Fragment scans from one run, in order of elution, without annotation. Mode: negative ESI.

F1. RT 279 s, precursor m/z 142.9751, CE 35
59.014 999

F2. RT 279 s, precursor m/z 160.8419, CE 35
50.927 175
50.955 200
59.013 324
89.007 184
160.841 999

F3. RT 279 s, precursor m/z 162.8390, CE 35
61.988 263
79.529 154
79.634 152
86.447 147
103.828 148
162.839 999

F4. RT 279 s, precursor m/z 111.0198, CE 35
75.967 495
87.898 491
90.128 498
111.020 999

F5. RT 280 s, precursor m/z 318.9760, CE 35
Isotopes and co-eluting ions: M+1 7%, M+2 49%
78.959 281
92.927 207
94.925 307
100.051 67
133.015 157
134.140 54
150.042 999
151.026 190
151.038 81
151.045 150
152.995 486
171.006 113
172.203 60
245.043 633
282.085 525
283.087 161

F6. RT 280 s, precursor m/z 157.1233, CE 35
59.014 999

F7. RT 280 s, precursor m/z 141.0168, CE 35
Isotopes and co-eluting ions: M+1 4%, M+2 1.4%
59.014 999

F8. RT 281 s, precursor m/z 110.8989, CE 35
50.938 996
56.928 999
59.319 870
60.172 804
79.214 876
79.463 969
79.536 850
103.181 968

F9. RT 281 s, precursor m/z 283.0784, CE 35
61.988 999
108.020 120
108.039 22
108.901 27
118.147 23
133.015 140
134.018 83
150.042 332
151.026 468
151.045 195
234.287 21
265.093 23

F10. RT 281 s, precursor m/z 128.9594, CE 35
56.865 757
57.912 969
61.036 775
62.797 875
63.152 866
70.157 893
75.851 999
79.229 791
108.423 980

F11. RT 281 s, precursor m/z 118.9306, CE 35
59.014 999

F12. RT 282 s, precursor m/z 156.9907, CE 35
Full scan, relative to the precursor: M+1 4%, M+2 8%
59.014 999

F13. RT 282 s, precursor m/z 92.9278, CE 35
50.959 641
59.013 999
65.014 857
65.998 650
75.020 679
78.008 699

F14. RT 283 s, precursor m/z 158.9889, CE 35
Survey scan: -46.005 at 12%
59.014 999
61.018 72
65.929 22
116.928 27
134.928 21

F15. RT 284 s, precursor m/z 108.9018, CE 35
69.563 999
70.512 985
77.325 914
82.144 850

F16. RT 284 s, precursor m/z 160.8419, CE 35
54.640 106
55.206 97
57.428 110
59.013 173
61.832 99
62.341 122
70.856 101
95.317 109
99.789 97
124.026 92
130.626 102
138.764 103
144.354 97
160.842 999

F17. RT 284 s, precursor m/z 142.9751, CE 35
59.014 999

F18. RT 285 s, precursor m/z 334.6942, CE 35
51.008 108
108.902 798
110.899 999
111.142 110
149.983 150
149.989 125
193.165 116
226.288 102
250.038 114
283.157 140

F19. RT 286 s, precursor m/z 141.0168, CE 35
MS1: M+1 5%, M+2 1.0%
59.014 999

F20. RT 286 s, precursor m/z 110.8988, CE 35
54.999 781
65.255 946
67.030 999
67.587 844
79.367 844

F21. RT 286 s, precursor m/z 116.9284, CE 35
73.029 999
99.008 74
99.925 30
116.928 21

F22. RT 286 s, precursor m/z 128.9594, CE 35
54.274 921
54.298 788
68.967 879
83.705 999
97.279 783
115.304 869
119.888 880

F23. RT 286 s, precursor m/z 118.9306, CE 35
59.014 999

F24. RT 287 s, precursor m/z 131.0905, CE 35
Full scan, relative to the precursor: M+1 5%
62.965 262
75.106 283
124.031 258
131.090 999

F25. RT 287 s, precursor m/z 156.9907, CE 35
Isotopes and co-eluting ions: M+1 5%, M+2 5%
59.014 999

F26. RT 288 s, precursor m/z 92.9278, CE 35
58.013 550
59.013 999
64.006 647
65.014 788
72.923 511

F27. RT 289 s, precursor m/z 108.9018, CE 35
50.472 899
53.501 746
56.654 830
60.803 836
79.300 867
79.983 934
88.839 812
108.902 999

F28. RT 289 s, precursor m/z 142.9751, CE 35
59.014 999

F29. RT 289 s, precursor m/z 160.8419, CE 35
59.013 203
116.928 113
134.928 113
160.842 999

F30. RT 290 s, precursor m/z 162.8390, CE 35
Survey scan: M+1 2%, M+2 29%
61.988 145
64.916 102
78.096 104
82.962 119
112.073 93
117.149 101
162.839 999

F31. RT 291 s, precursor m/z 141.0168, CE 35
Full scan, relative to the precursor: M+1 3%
59.014 999

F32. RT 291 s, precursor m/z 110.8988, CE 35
51.915 939
58.725 912
74.535 874
79.344 918
87.852 904
88.722 880
89.275 857
90.793 911
110.899 999

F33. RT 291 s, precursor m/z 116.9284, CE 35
73.029 999
99.008 59

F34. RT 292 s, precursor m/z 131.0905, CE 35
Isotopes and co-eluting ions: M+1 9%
50.962 363
51.004 305
51.905 286
53.047 309
74.019 343
131.090 999

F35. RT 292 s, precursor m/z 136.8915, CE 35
61.988 236
62.916 162
93.034 392
93.045 184
99.925 235
136.891 999

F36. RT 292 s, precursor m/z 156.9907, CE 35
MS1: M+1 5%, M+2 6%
59.014 999

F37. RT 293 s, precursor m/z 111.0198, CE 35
51.163 895
52.273 810
67.577 926
69.753 860
94.054 999
104.060 896

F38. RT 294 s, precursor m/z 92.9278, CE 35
58.685 511
59.052 505
63.587 593
65.014 999
66.495 487
74.728 571
76.134 488
76.305 608
79.279 490

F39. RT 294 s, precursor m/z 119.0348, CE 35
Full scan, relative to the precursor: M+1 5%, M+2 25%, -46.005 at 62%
59.014 999

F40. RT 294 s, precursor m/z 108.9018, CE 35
57.467 999
60.349 903
68.011 904
73.989 940
82.781 823
105.564 770

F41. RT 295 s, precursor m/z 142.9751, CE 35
59.014 999

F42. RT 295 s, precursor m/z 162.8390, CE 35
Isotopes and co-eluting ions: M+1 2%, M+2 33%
61.960 117
61.988 222
110.003 109
133.972 126
162.839 999

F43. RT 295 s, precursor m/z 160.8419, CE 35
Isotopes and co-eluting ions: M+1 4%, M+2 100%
53.055 75
56.995 85
59.013 179
160.842 999

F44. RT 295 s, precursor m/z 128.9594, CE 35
57.308 816
66.094 737
67.693 814
78.552 791
79.132 837
79.176 915
79.812 759
88.019 824
100.704 807
103.259 784
112.200 999

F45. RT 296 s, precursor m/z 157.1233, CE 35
59.014 999

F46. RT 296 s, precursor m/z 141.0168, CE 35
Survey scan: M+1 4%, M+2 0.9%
59.014 999

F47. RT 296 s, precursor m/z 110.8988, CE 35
55.586 907
60.226 999
85.846 902

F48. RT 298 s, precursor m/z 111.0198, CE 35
62.157 314
63.421 280
63.488 303
76.094 354
95.877 360
101.485 325
111.019 999

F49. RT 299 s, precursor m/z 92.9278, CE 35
57.084 799
59.013 897
65.014 999

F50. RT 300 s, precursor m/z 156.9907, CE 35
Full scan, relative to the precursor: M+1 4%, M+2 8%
59.014 999

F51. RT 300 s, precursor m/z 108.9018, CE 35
51.212 834
51.482 811
55.538 837
55.614 815
58.231 887
58.479 842
69.317 999
70.332 941
71.235 955
88.111 878
92.454 962
94.174 878
94.469 954

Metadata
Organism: Vibrio cholerae
MS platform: Thermo Fusion Orbitrap
Study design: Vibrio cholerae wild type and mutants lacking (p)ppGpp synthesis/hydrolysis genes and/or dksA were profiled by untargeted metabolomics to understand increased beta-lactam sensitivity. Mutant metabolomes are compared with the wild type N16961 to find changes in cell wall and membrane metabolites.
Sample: strain: N16961 background; material: bacterial cells; method: hilic neg; factor: mutanat; sample source: Bacterial origin
Project: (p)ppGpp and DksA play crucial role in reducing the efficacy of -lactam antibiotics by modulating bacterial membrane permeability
